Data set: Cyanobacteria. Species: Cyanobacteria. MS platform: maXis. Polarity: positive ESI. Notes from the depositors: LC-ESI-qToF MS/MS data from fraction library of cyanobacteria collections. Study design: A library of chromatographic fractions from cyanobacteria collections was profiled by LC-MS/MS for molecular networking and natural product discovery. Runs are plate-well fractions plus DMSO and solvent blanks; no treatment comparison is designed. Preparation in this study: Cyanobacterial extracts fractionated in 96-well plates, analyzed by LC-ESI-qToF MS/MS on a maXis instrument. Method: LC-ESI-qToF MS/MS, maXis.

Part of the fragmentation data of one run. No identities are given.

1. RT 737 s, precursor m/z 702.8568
(430.915 100)
(226.951 71)
(158.963 25)
(362.929 22)
(566.888 17)
(498.906 14)
(431.921 11)
(634.881 11)
(432.920 8)
(499.913 7)

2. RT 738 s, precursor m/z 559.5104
(559.516 100)
(226.950 21)
(421.897 12)
(284.269 11)
(557.433 10)
(281.284 9)
(352.889 9)
(128.114 8)
(351.004 8)
(518.529 8)

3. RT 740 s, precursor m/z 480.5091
(480.516 100)
(256.265 6)
(228.233 4)
(441.298 2)
(254.288 2)
(362.932 2)
(229.229 2)
(310.317 2)
(312.330 2)
(407.232 2)

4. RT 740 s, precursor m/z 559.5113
(559.517 100)
(352.895 9)
(526.331 8)
(557.462 7)
(236.057 7)
(557.113 7)
(301.237 6)
(362.924 6)
(242.938 6)
(421.232 6)

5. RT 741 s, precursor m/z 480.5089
(480.516 100)
(256.264 11)
(228.232 8)
(229.233 4)
(441.291 3)
(257.266 3)
(478.484 2)
(101.080 2)
(455.909 2)
(471.038 2)

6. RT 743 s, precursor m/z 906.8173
(226.951 100)
(362.926 30)
(702.859 30)
(634.874 27)
(770.847 18)
(430.910 13)
(566.892 12)
(498.888 11)
(838.833 9)
(294.938 9)

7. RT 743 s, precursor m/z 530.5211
(530.527 100)
(226.950 32)
(158.961 15)
(488.481 12)
(528.545 8)
(362.917 7)
(527.547 6)
(528.421 5)
(254.883 5)
(466.248 5)

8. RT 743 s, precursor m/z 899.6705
(899.680 100)
(226.950 35)
(390.296 27)
(744.550 19)
(490.350 17)
(362.925 16)
(158.969 14)
(216.921 13)
(430.912 12)
(532.363 11)

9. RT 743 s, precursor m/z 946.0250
(466.531 100)
(467.535 43)
(226.948 37)
(480.507 25)
(468.542 15)
(319.220 12)
(482.521 11)
(430.909 11)
(702.871 11)
(447.908 11)

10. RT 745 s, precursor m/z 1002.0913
(522.594 100)
(494.561 77)
(523.597 43)
(226.948 31)
(466.521 27)
(495.570 26)
(430.913 22)
(362.917 18)
(524.603 18)
(158.964 17)

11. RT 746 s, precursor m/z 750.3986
(709.378 100)
(710.383 61)
(711.377 56)
(226.952 26)
(712.383 24)
(746.834 20)
(747.841 16)
(748.869 13)
(685.433 11)
(713.380 7)

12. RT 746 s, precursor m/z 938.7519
(226.950 100)
(362.922 29)
(430.916 29)
(634.890 16)
(770.843 15)
(566.883 12)
(162.953 10)
(249.118 10)
(498.896 10)
(288.076 9)

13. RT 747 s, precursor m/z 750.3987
(709.376 100)
(711.375 65)
(710.378 51)
(712.379 30)
(226.948 22)
(746.850 16)
(685.422 12)
(362.920 12)
(713.380 12)
(702.871 11)

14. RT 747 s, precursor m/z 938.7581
(226.950 100)
(634.867 26)
(498.896 23)
(158.963 22)
(566.880 21)
(430.913 19)
(431.924 14)
(770.869 12)
(839.328 12)
(770.836 11)

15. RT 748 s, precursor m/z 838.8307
(226.951 100)
(566.888 23)
(702.859 23)
(362.925 20)
(158.962 19)
(430.913 19)
(634.879 15)
(294.938 13)
(498.900 10)
(770.857 7)

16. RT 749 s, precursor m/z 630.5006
(226.950 100)
(362.925 62)
(430.915 43)
(158.963 40)
(374.262 19)
(498.903 19)
(630.506 18)
(566.894 16)
(530.528 15)
(294.945 12)

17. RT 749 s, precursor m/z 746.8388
(709.379 100)
(746.844 23)
(710.383 22)
(711.379 17)
(226.955 16)
(430.915 15)
(744.828 12)
(693.340 10)
(158.875 7)
(135.009 7)

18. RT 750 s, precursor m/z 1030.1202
(522.597 100)
(523.603 32)
(226.955 24)
(524.601 16)
(430.921 14)
(495.574 14)
(362.933 9)
(158.963 8)
(941.842 6)
(317.983 6)

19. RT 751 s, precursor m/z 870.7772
(226.952 100)
(430.909 32)
(362.923 21)
(702.859 16)
(499.917 13)
(634.880 11)
(566.896 10)
(318.203 9)
(867.569 8)
(400.261 8)
